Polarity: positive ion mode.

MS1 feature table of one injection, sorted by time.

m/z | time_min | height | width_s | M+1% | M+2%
529.465 | 17.12 | 1.0e1 | 4 | - | -
475.408 | 17.12 | 1.0e1 | 5 | - | -
420.323 | 17.12 | 9.1e0 | 6 | - | -
568.579 | 17.12 | 5.0e1 | 6 | - | -
619.600 | 17.12 | 4.2e1 | 8 | - | -
687.666 | 17.12 | 2.8e1 | 4 | - | -
514.542 | 17.12 | 1.4e1 | 5 | - | -
636.639 | 17.13 | 5.6e1 | 5 | - | -
595.600 | 17.13 | 4.3e1 | 8 | - | -
603.572 | 17.13 | 3.9e1 | 7 | - | -
661.655 | 17.13 | 3.5e1 | 8 | - | -
629.594 | 17.13 | 3.3e1 | 6 | - | -
441.303 | 17.13 | 3.1e1 | 7 | - | -
626.563 | 17.13 | 2.3e1 | 4 | - | -
707.736 | 17.13 | 2.2e1 | 6 | - | -
586.548 | 17.13 | 2.0e1 | 5 | - | -
494.479 | 17.13 | 2.0e1 | 5 | - | -
715.218 | 17.13 | 1.1e1 | 3 | - | -
486.255 | 17.13 | 9.2e0 | 3 | - | -
648.645 | 17.14 | 5.9e1 | 4 | - | -
588.558 | 17.14 | 4.5e1 | 27 | - | -
678.677 | 17.14 | 4.4e1 | 4 | - | -
546.501 | 17.14 | 2.8e1 | 9 | - | -
657.616 | 17.14 | 2.7e1 | 8 | - | -
558.523 | 17.14 | 2.0e1 | 3 | - | -
158.974 | 17.14 | 1.7e1 | 5 | - | -
136.028 | 17.14 | 1.5e1 | 3 | - | -
635.628 | 17.15 | 4.4e1 | 4 | - | -
540.548 | 17.15 | 4.3e1 | 7 | - | -
684.217 | 17.15 | 4.2e1 | 5 | 53 | -
553.556 | 17.15 | 3.3e1 | 9 | - | -
129.992 | 17.15 | 1.6e1 | 5 | - | -
686.201 | 17.15 | 1.5e1 | 6 | - | -
712.640 | 17.15 | 1.3e1 | 9 | - | -
607.598 | 17.16 | 5.3e1 | 18 | - | -
576.554 | 17.16 | 4.5e1 | 13 | - | -
510.508 | 17.16 | 4.3e1 | 4 | - | -
540.560 | 17.16 | 3.9e1 | 4 | 45 | -
645.623 | 17.16 | 3.4e1 | 6 | - | -
617.579 | 17.16 | 3.2e1 | 6 | - | -
684.652 | 17.16 | 2.4e1 | 10 | - | -
698.643 | 17.16 | 1.9e1 | 5 | - | -
442.313 | 17.16 | 1.4e1 | 5 | - | -
493.441 | 17.16 | 1.2e1 | 4 | - | -
651.668 | 17.17 | 3.4e1 | 7 | - | -
656.620 | 17.17 | 3.2e1 | 7 | - | -
549.524 | 17.17 | 3.1e1 | 7 | - | -
762.736 | 17.17 | 1.7e1 | 6 | - | -
571.631 | 17.17 | 1.1e1 | 4 | - | -
147.940 | 17.17 | 1.1e1 | 6 | - | -
674.648 | 17.17 | 4.7e1 | 4 | - | -
536.519 | 17.17 | 4.7e1 | 6 | - | -
579.578 | 17.17 | 4.5e1 | 3 | - | -
623.638 | 17.17 | 4.3e1 | 6 | - | -
548.517 | 17.17 | 3.7e1 | 5 | - | -
589.561 | 17.17 | 3.6e1 | 6 | - | -
601.557 | 17.17 | 3.5e1 | 4 | - | -
625.654 | 17.17 | 3.5e1 | 5 | - | -
535.510 | 17.17 | 2.7e1 | 5 | - | -
512.522 | 17.17 | 2.4e1 | 4 | - | -
691.677 | 17.17 | 2.1e1 | 2 | - | -
518.480 | 17.17 | 2.1e1 | 11 | - | -
794.727 | 17.17 | 1.0e1 | 5 | - | -
568.588 | 17.18 | 5.5e1 | 14 | - | -
581.592 | 17.18 | 5.2e1 | 11 | - | -
638.668 | 17.18 | 4.3e1 | 5 | - | -
565.554 | 17.18 | 3.6e1 | 9 | - | -
419.327 | 17.18 | 3.5e1 | 14 | - | -
666.676 | 17.18 | 3.4e1 | 3 | - | -
508.492 | 17.18 | 3.2e1 | 13 | - | -
556.596 | 17.18 | 2.5e1 | 4 | - | -
747.726 | 17.18 | 1.6e1 | 5 | - | -
215.132 | 17.18 | 1.5e1 | 5 | - | -
259.163 | 17.18 | 1.2e1 | 3 | - | -
478.451 | 17.18 | 1.1e1 | 7 | - | -
578.576 | 17.19 | 5.8e1 | 6 | - | -
524.527 | 17.19 | 4.5e1 | 6 | - | -
663.474 | 17.19 | 4.1e1 | 3 | - | -
548.528 | 17.19 | 3.6e1 | 5 | - | -
675.667 | 17.19 | 3.5e1 | 3 | - | -
572.520 | 17.19 | 3.0e1 | 6 | - | -
129.995 | 17.19 | 2.2e1 | 9 | - | -
495.480 | 17.19 | 1.5e1 | 5 | - | -
610.623 | 17.20 | 5.6e1 | 10 | - | -
678.689 | 17.20 | 4.9e1 | 4 | - | -
560.521 | 17.20 | 3.5e1 | 4 | - | -
631.611 | 17.20 | 3.5e1 | 4 | - | -
532.489 | 17.20 | 2.8e1 | 3 | - | -
673.648 | 17.20 | 2.4e1 | 7 | - | -
743.672 | 17.20 | 1.2e1 | 4 | - | -
596.617 | 17.21 | 5.6e1 | 15 | - | -
660.644 | 17.21 | 5.5e1 | 10 | - | -
662.648 | 17.21 | 5.5e1 | 5 | - | -
595.613 | 17.21 | 3.3e1 | 5 | - | -
700.672 | 17.21 | 3.2e1 | 6 | - | -
547.505 | 17.21 | 2.5e1 | 10 | - | -
712.686 | 17.21 | 2.3e1 | 6 | - | -
519.480 | 17.21 | 1.7e1 | 2 | - | -
543.470 | 17.21 | 1.6e1 | 6 | - | -
646.628 | 17.22 | 5.0e1 | 4 | - | -
538.536 | 17.22 | 4.9e1 | 4 | - | -
562.552 | 17.22 | 4.8e1 | 3 | - | -
676.671 | 17.22 | 4.3e1 | 4 | - | -
593.580 | 17.22 | 4.2e1 | 4 | - | -
487.375 | 17.22 | 3.6e1 | 12 | - | -
573.520 | 17.22 | 3.2e1 | 4 | - | -
637.644 | 17.22 | 3.1e1 | 5 | - | -
717.732 | 17.22 | 1.9e1 | 4 | - | -
406.333 | 17.22 | 1.9e1 | 9 | - | -
466.436 | 17.22 | 1.8e1 | 6 | - | -
774.774 | 17.22 | 1.7e1 | 4 | - | -
605.578 | 17.23 | 4.8e1 | 4 | - | -
526.543 | 17.23 | 3.5e1 | 5 | - | -
599.536 | 17.23 | 2.7e1 | 11 | - | -
655.605 | 17.23 | 2.5e1 | 3 | - | -
714.707 | 17.23 | 2.2e1 | 7 | - | -
555.580 | 17.23 | 2.2e1 | 4 | - | -
509.485 | 17.23 | 2.0e1 | 5 | - | -
725.694 | 17.23 | 1.6e1 | 6 | - | -
644.610 | 17.23 | 5.5e1 | 14 | - | -
582.592 | 17.23 | 5.2e1 | 3 | - | -
540.559 | 17.23 | 4.9e1 | 9 | - | -
603.561 | 17.23 | 4.6e1 | 6 | - | -
581.578 | 17.23 | 4.2e1 | 7 | - | -
661.635 | 17.23 | 4.1e1 | 6 | - | -
443.346 | 17.23 | 3.7e1 | 19 | - | -
399.321 | 17.23 | 3.5e1 | 4 | - | -
537.523 | 17.23 | 3.3e1 | 5 | - | -
539.536 | 17.23 | 2.9e1 | 4 | - | -
600.557 | 17.23 | 2.9e1 | 4 | - | -
643.592 | 17.23 | 2.9e1 | 10 | - | -
681.720 | 17.23 | 2.5e1 | 4 | - | -
728.694 | 17.23 | 2.0e1 | 9 | - | -
727.695 | 17.23 | 1.4e1 | 6 | - | -
688.676 | 17.25 | 4.0e1 | 10 | - | -
522.509 | 17.25 | 3.6e1 | 9 | - | -
546.515 | 17.25 | 2.9e1 | 7 | - | -
519.476 | 17.25 | 2.1e1 | 4 | - | -
468.455 | 17.25 | 2.1e1 | 6 | - | -
492.471 | 17.25 | 1.9e1 | 4 | - | -
685.657 | 17.25 | 1.9e1 | 7 | - | -
542.579 | 17.25 | 1.7e1 | 8 | - | -
527.546 | 17.25 | 1.4e1 | 4 | - | -
591.567 | 17.26 | 4.0e1 | 7 | - | -
526.435 | 17.26 | 2.7e1 | 4 | - | -
229.147 | 17.26 | 2.4e1 | 4 | - | -
740.699 | 17.26 | 2.1e1 | 3 | - | -
124.095 | 17.26 | 1.2e1 | 6 | - | -
602.565 | 17.27 | 4.3e1 | 4 | - | -
605.596 | 17.27 | 4.2e1 | 4 | - | -
103.959 | 17.27 | 1.8e1 | 7 | - | -
655.593 | 17.27 | 1.6e1 | 3 | - | -
538.544 | 17.28 | 4.9e1 | 4 | - | -
273.172 | 17.28 | 3.9e1 | 5 | - | -
520.499 | 17.28 | 2.7e1 | 7 | - | -
558.490 | 17.28 | 1.9e1 | 3 | - | -
695.635 | 17.28 | 1.6e1 | 5 | - | -
149.029 | 17.28 | 1.1e1 | 8 | - | -
623.630 | 17.28 | 4.4e1 | 8 | - | -
601.550 | 17.28 | 3.3e1 | 7 | - | -
659.643 | 17.28 | 3.2e1 | 11 | - | -
508.496 | 17.28 | 2.5e1 | 5 | - | -
689.674 | 17.28 | 2.3e1 | 5 | - | -
493.434 | 17.28 | 9.1e0 | 4 | - | -
696.661 | 17.29 | 3.9e1 | 7 | - | -
645.613 | 17.29 | 3.7e1 | 14 | - | -
672.647 | 17.29 | 3.5e1 | 3 | - | -
585.533 | 17.29 | 2.5e1 | 8 | - | -
559.510 | 17.29 | 2.4e1 | 7 | - | -
717.710 | 17.29 | 1.6e1 | 3 | - | -
540.449 | 17.29 | 1.3e1 | 5 | - | -
591.576 | 17.30 | 4.3e1 | 5 | - | -
182.194 | 17.30 | 3.2e1 | 5 | - | -
586.543 | 17.30 | 2.6e1 | 4 | - | -
587.549 | 17.30 | 2.4e1 | 3 | - | -
525.531 | 17.31 | 2.7e1 | 5 | - | -
756.727 | 17.31 | 1.7e1 | 3 | - | -
548.528 | 17.32 | 3.9e1 | 5 | - | -
589.548 | 17.32 | 3.8e1 | 8 | - | -
507.477 | 17.32 | 2.3e1 | 6 | - | -
786.763 | 17.32 | 1.3e1 | 7 | - | -
516.447 | 17.32 | 1.1e1 | 5 | - | -
652.668 | 17.33 | 4.9e1 | 7 | - | -
647.620 | 17.33 | 4.6e1 | 4 | - | -
574.543 | 17.33 | 3.8e1 | 16 | - | -
654.609 | 17.33 | 3.1e1 | 5 | - | -
671.629 | 17.33 | 2.9e1 | 13 | - | -
547.509 | 17.33 | 2.7e1 | 8 | - | -
726.691 | 17.33 | 1.5e1 | 5 | - | -
590.573 | 17.33 | 5.4e1 | 5 | - | -
692.678 | 17.33 | 4.5e1 | 8 | - | -
273.180 | 17.33 | 3.6e1 | 4 | - | -
512.519 | 17.33 | 3.1e1 | 5 | - | -
670.629 | 17.33 | 2.8e1 | 4 | - | -
696.695 | 17.33 | 2.4e1 | 5 | - | -
691.595 | 17.33 | 1.3e1 | 3 | - | -
632.622 | 17.34 | 5.6e1 | 4 | - | -
664.676 | 17.34 | 5.0e1 | 5 | - | -
674.661 | 17.34 | 4.6e1 | 9 | - | -
609.617 | 17.34 | 4.6e1 | 9 | - | -
